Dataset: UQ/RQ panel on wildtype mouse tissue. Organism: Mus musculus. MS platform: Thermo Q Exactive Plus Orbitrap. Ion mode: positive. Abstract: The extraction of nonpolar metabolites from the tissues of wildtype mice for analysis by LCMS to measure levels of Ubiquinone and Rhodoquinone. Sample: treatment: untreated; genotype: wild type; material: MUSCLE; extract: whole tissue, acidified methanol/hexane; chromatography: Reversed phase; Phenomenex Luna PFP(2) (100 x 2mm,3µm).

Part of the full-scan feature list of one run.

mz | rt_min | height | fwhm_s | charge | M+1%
616.626 | 8.46 | 3.7e4 | 2 | - | -
671.472 | 8.46 | 3.7e4 | 2 | - | -
963.728 | 8.46 | 3.4e4 | 7 | - | -
944.724 | 8.46 | 3.4e4 | 4 | - | -
930.682 | 8.46 | 3.1e4 | 3 | - | -
902.689 | 8.46 | 2.9e4 | 5 | - | -
800.577 | 8.46 | 2.9e4 | 10 | - | -
809.577 | 8.46 | 2.9e4 | 2 | - | -
971.739 | 8.46 | 2.8e4 | 1 | - | -
769.609 | 8.46 | 2.8e4 | 5 | - | -
825.583 | 8.46 | 2.6e4 | 2 | - | -
753.501 | 8.46 | 2.6e4 | 5 | - | -
760.583 | 8.46 | 2.5e4 | 6 | - | -
874.806 | 8.46 | 2.4e4 | 3 | - | -
838.627 | 8.46 | 2.4e4 | 4 | - | -
965.724 | 8.46 | 2.4e4 | 1 | - | -
830.628 | 8.46 | 2.4e4 | 2 | - | -
853.723 | 8.46 | 2.3e4 | 5 | - | -
699.396 | 8.46 | 2.2e4 | 2 | - | -
629.623 | 8.46 | 2.2e4 | 3 | - | -
749.536 | 8.46 | 2.1e4 | 4 | - | -
748.543 | 8.46 | 2.0e4 | 4 | - | -
702.415 | 8.46 | 2.0e4 | 8 | - | -
833.589 | 8.46 | 2.0e4 | 2 | - | -
687.403 | 8.46 | 1.9e4 | 8 | - | -
655.384 | 8.46 | 2.6e4 | 20 | - | -
890.660 | 8.47 | 3.2e4 | 1 | - | -
679.475 | 8.47 | 3.0e4 | 2 | - | -
814.636 | 8.47 | 2.8e4 | 2 | - | -
661.444 | 8.47 | 2.0e4 | 1 | - | -
945.726 | 8.47 | 4.7e4 | 8 | - | -
903.643 | 8.47 | 3.9e4 | 4 | - | -
829.618 | 8.47 | 3.3e4 | 3 | - | -
853.611 | 8.47 | 3.1e4 | 3 | - | -
659.531 | 8.47 | 3.0e4 | 11 | - | -
846.622 | 8.47 | 3.0e4 | 3 | - | -
788.606 | 8.47 | 2.8e4 | 2 | - | -
827.598 | 8.47 | 2.8e4 | 5 | - | -
965.711 | 8.47 | 2.7e4 | 1 | - | -
797.651 | 8.47 | 2.7e4 | 2 | - | -
795.619 | 8.47 | 2.3e4 | 2 | - | -
825.596 | 8.47 | 2.2e4 | 2 | - | -
972.745 | 8.47 | 2.1e4 | 7 | - | -
874.780 | 8.47 | 2.0e4 | 1 | - | -
964.736 | 8.47 | 1.9e4 | 6 | - | -
799.566 | 8.48 | 4.4e4 | 2 | - | -
785.588 | 8.48 | 3.3e4 | 2 | - | -
901.681 | 8.48 | 3.2e4 | 2 | - | -
961.726 | 8.48 | 3.0e4 | 2 | - | -
639.425 | 8.48 | 2.9e4 | 9 | - | -
950.669 | 8.48 | 2.7e4 | 1 | - | -
877.752 | 8.48 | 2.3e4 | 6 | - | -
640.585 | 8.48 | 2.3e4 | 14 | - | -
761.582 | 8.48 | 2.2e4 | 3 | - | -
812.633 | 8.48 | 2.1e4 | 4 | - | -
643.370 | 8.48 | 2.1e4 | 2 | - | -
666.458 | 8.48 | 2.0e4 | 16 | - | -
944.712 | 8.48 | 2.8e4 | 1 | - | -
672.538 | 8.49 | 2.1e4 | 2 | - | -
879.643 | 8.49 | 4.3e4 | 2 | - | -
716.557 | 8.49 | 2.0e4 | 7 | - | -
677.482 | 8.49 | 3.0e4 | 4 | - | -
899.732 | 8.50 | 4.6e4 | 1 | - | -
903.664 | 8.50 | 3.3e4 | 1 | - | -
942.726 | 8.50 | 3.1e4 | 2 | - | -
969.725 | 8.50 | 3.1e4 | 5 | - | -
861.624 | 8.50 | 3.0e4 | 3 | - | -
864.634 | 8.50 | 3.0e4 | 2 | - | -
837.590 | 8.50 | 2.9e4 | 2 | - | -
880.639 | 8.50 | 2.7e4 | 3 | - | -
796.644 | 8.50 | 2.4e4 | 2 | - | -
836.572 | 8.50 | 2.4e4 | 2 | - | -
788.594 | 8.50 | 2.3e4 | 2 | - | -
755.561 | 8.50 | 2.2e4 | 3 | - | -
761.571 | 8.50 | 2.0e4 | 3 | - | -
844.700 | 8.50 | 2.0e4 | 2 | - | -
860.692 | 8.50 | 1.9e4 | 1 | - | -
855.646 | 8.50 | 4.8e4 | 3 | - | -
926.697 | 8.50 | 4.2e4 | 1 | - | -
811.579 | 8.50 | 3.8e4 | 9 | - | -
675.502 | 8.50 | 3.1e4 | 3 | - | -
645.458 | 8.50 | 2.9e4 | 1 | - | -
879.756 | 8.50 | 2.7e4 | 5 | - | -
853.723 | 8.50 | 2.2e4 | 2 | - | -
758.579 | 8.50 | 2.0e4 | 2 | - | -
821.613 | 8.50 | 2.2e4 | 2 | - | -
672.518 | 8.50 | 2.3e4 | 2 | - | -
816.652 | 8.50 | 2.0e4 | 2 | - | -
639.410 | 8.50 | 1.9e4 | 1 | - | -
760.577 | 8.51 | 2.3e4 | 3 | - | -
753.506 | 8.51 | 2.3e4 | 3 | - | -
874.806 | 8.51 | 2.1e4 | 2 | - | -
837.600 | 8.52 | 2.6e4 | 1 | - | -
799.571 | 8.52 | 4.4e4 | 1 | - | -
814.646 | 8.52 | 3.2e4 | 1 | - | -
901.668 | 8.52 | 3.0e4 | 2 | - | -
798.669 | 8.52 | 2.5e4 | 5 | - | -
675.493 | 8.52 | 2.3e4 | 1 | - | -
635.456 | 8.52 | 2.0e4 | 2 | - | -
792.565 | 8.52 | 2.0e4 | 2 | - | -
926.707 | 8.53 | 4.6e4 | 1 | - | -
890.655 | 8.53 | 4.3e4 | 3 | - | -
952.702 | 8.53 | 4.2e4 | 2 | - | -
675.504 | 8.53 | 3.0e4 | 1 | - | -
864.630 | 8.53 | 2.8e4 | 8 | - | -
902.682 | 8.53 | 2.8e4 | 1 | - | -
788.605 | 8.53 | 2.8e4 | 3 | 1 | 70
950.670 | 8.53 | 2.6e4 | 1 | - | -
821.608 | 8.53 | 2.5e4 | 3 | - | -
660.501 | 8.53 | 2.2e4 | 4 | - | -
968.715 | 8.53 | 1.9e4 | 3 | - | -
777.573 | 8.53 | 2.3e4 | 5 | - | -
964.722 | 8.53 | 2.3e4 | 3 | - | -
809.567 | 8.53 | 2.3e4 | 2 | - | -
879.606 | 8.53 | 4.6e4 | 2 | - | -
965.719 | 8.53 | 3.1e4 | 5 | - | -
755.569 | 8.53 | 2.9e4 | 1 | - | -
825.579 | 8.53 | 2.8e4 | 4 | - | -
815.629 | 8.53 | 2.6e4 | 1 | - | -
904.642 | 8.53 | 2.4e4 | 1 | - | -
970.731 | 8.53 | 2.2e4 | 8 | - | -
691.491 | 8.53 | 2.2e4 | 1 | - | -
781.605 | 8.53 | 2.0e4 | 1 | 1 | 59
899.745 | 8.54 | 4.7e4 | 2 | - | -
929.675 | 8.54 | 3.8e4 | 3 | - | -
825.598 | 8.54 | 2.8e4 | 3 | - | -
810.565 | 8.54 | 1.9e4 | 4 | - | -
926.697 | 8.54 | 4.7e4 | 1 | - | -
955.724 | 8.54 | 3.6e4 | 14 | 1 | 50
616.626 | 8.54 | 3.4e4 | 2 | - | -
829.622 | 8.54 | 3.4e4 | 5 | - | -
843.693 | 8.54 | 3.3e4 | 1 | - | -
961.717 | 8.54 | 3.0e4 | 6 | - | -
639.410 | 8.54 | 2.8e4 | 1 | - | -
864.640 | 8.54 | 2.7e4 | 1 | - | -
727.461 | 8.54 | 2.6e4 | 4 | - | -
629.622 | 8.54 | 2.3e4 | 1 | - | -
828.618 | 8.54 | 2.1e4 | 5 | - | -
733.551 | 8.54 | 1.9e4 | 3 | - | -
784.617 | 8.54 | 1.9e4 | 2 | - | -
658.511 | 8.54 | 2.9e4 | 23 | - | -
795.618 | 8.54 | 2.1e4 | 2 | - | -
879.751 | 8.56 | 3.4e4 | 2 | - | -
638.609 | 8.56 | 2.8e4 | 13 | - | -
879.640 | 8.56 | 4.5e4 | 2 | - | -
811.581 | 8.56 | 3.5e4 | 2 | - | -
942.722 | 8.56 | 2.7e4 | 1 | - | -
748.542 | 8.56 | 2.1e4 | 4 | - | -
874.805 | 8.56 | 2.3e4 | 12 | - | -
716.555 | 8.56 | 2.0e4 | 2 | - | -
679.473 | 8.56 | 2.8e4 | 1 | - | -
793.576 | 8.56 | 2.7e4 | 2 | - | -
651.449 | 8.56 | 2.2e4 | 4 | - | -
831.638 | 8.56 | 2.0e4 | 5 | - | -
873.754 | 8.56 | 1.9e4 | 2 | - | -
827.606 | 8.57 | 3.1e4 | 6 | - | -
901.676 | 8.57 | 3.3e4 | 5 | - | -
688.534 | 8.57 | 2.3e4 | 2 | - | -
890.656 | 8.57 | 4.5e4 | 8 | - | -
757.469 | 8.57 | 4.1e4 | 14 | - | -
747.528 | 8.57 | 4.0e4 | 14 | 1 | 50
944.719 | 8.57 | 3.7e4 | 8 | - | -
814.649 | 8.57 | 3.6e4 | 4 | - | -
605.410 | 8.57 | 3.5e4 | 12 | 1 | 35
942.735 | 8.57 | 3.5e4 | 3 | - | -
797.621 | 8.57 | 3.4e4 | 2 | - | -
683.441 | 8.57 | 3.2e4 | 7 | - | -
902.679 | 8.57 | 3.1e4 | 2 | - | -
880.640 | 8.57 | 3.1e4 | 7 | - | -
616.627 | 8.57 | 3.1e4 | 2 | - | -
888.740 | 8.57 | 3.0e4 | 2 | - | -
643.354 | 8.57 | 3.0e4 | 2 | - | -
786.599 | 8.57 | 2.9e4 | 3 | - | -
639.425 | 8.57 | 2.9e4 | 1 | - | -
959.705 | 8.57 | 2.9e4 | 2 | - | -
957.715 | 8.57 | 2.9e4 | 3 | - | -
760.582 | 8.57 | 2.8e4 | 6 | - | -
699.396 | 8.57 | 2.8e4 | 3 | - | -
755.568 | 8.57 | 2.7e4 | 3 | - | -
631.470 | 8.57 | 2.7e4 | 8 | - | -
853.591 | 8.57 | 2.6e4 | 3 | - | -
874.779 | 8.57 | 2.6e4 | 1 | - | -
844.721 | 8.57 | 2.6e4 | 2 | - | -
821.620 | 8.57 | 2.5e4 | 3 | - | -
774.431 | 8.57 | 2.5e4 | 2 | - | -
758.584 | 8.57 | 2.5e4 | 2 | - | -
973.753 | 8.57 | 2.4e4 | 1 | - | -
777.577 | 8.57 | 2.4e4 | 4 | - | -
623.377 | 8.57 | 2.3e4 | 8 | 1 | 26
970.736 | 8.57 | 2.3e4 | 1 | - | -
707.474 | 8.57 | 2.3e4 | 3 | - | -
962.719 | 8.57 | 2.2e4 | 4 | - | -
604.618 | 8.57 | 2.2e4 | 1 | - | -
609.358 | 8.57 | 2.2e4 | 4 | - | -
723.500 | 8.57 | 2.2e4 | 4 | - | -
804.607 | 8.57 | 2.1e4 | 5 | - | -
877.756 | 8.57 | 2.1e4 | 3 | - | -
851.598 | 8.57 | 2.1e4 | 2 | - | -
977.689 | 8.57 | 2.1e4 | 1 | - | -
687.404 | 8.57 | 2.1e4 | 5 | - | -
